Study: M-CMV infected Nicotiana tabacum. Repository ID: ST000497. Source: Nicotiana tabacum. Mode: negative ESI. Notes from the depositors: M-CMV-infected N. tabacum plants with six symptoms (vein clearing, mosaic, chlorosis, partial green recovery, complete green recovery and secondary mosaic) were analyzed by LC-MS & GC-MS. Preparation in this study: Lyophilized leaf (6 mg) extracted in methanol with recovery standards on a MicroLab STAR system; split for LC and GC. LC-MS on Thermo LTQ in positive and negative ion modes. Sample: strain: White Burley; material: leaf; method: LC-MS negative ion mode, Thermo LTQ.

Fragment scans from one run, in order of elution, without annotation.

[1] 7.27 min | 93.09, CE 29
92.76 100

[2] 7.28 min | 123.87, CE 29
61.75 100
79.52 75
123.75 63
78.82 16
104.97 4
84.91 3
60.90 3

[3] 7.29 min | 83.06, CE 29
82.71 100

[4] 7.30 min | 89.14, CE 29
88.76 100
58.95 1

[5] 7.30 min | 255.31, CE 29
255.05 100
237.34 27
230.91 17
209.48 10
212.84 9
241.18 7
211.85 6
234.38 6
192.86 6
190.76 5
183.68 4
181.12 4
222.03 4
238.26 3
175.07 3
144.13 2
246.97 2
155.42 2
210.31 2
233.43 1
196.09 1
171.27 1

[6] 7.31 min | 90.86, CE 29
90.71 100
60.96 1
75.99 1

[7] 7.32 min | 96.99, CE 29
96.75 100
52.75 4

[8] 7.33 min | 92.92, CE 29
92.78 100
60.91 1
71.92 1
73.99 1

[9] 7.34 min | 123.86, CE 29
61.68 100
79.79 83
123.82 66
105.83 11
78.75 11
104.90 9
104.04 5

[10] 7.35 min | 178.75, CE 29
134.77 100
160.74 6
179.00 5

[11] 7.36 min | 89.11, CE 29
88.77 100
87.92 6

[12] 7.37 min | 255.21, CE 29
255.16 100
237.33 14
234.25 14
243.02 10
185.92 9
171.33 6
238.05 5
193.04 5
240.91 5
212.26 4
210.39 3
182.92 3
199.30 3
209.13 3
161.01 2
223.22 2
231.01 1
123.29 1

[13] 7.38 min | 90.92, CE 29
90.64 100
89.07 1

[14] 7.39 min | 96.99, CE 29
96.79 100
52.66 3

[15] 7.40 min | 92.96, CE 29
92.78 100
60.99 1

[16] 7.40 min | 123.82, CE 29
79.54 100
61.61 90
123.91 84
104.77 8
59.59 7
103.88 5

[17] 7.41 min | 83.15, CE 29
82.69 100

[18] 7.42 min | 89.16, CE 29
88.77 100
87.89 4

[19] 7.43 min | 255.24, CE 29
255.33 100
237.15 19
211.17 7
208.65 4
231.12 3
223.07 3
200.98 3
231.88 3
212.91 3
235.94 3
194.87 3
238.09 3
241.86 3
166.56 2
228.79 2
193.01 2
239.15 2
179.81 1

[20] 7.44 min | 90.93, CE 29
90.68 100
58.93 1

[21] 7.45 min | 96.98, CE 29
96.64 100
52.76 3

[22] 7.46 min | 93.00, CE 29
92.77 100
73.02 1
89.99 1

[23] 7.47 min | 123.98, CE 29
61.75 100
79.56 90
123.92 82
104.83 10
96.95 5

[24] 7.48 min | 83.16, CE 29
82.79 100

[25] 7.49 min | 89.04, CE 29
88.63 100

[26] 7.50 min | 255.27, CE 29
254.97 100
237.35 17
212.93 13
236.73 10
245.95 9
111.09 8
223.57 6
195.29 5
210.98 5
231.02 4
167.05 3
224.96 3
221.88 3
222.87 3
228.09 3
235.30 3
228.97 2
168.11 2
141.16 1
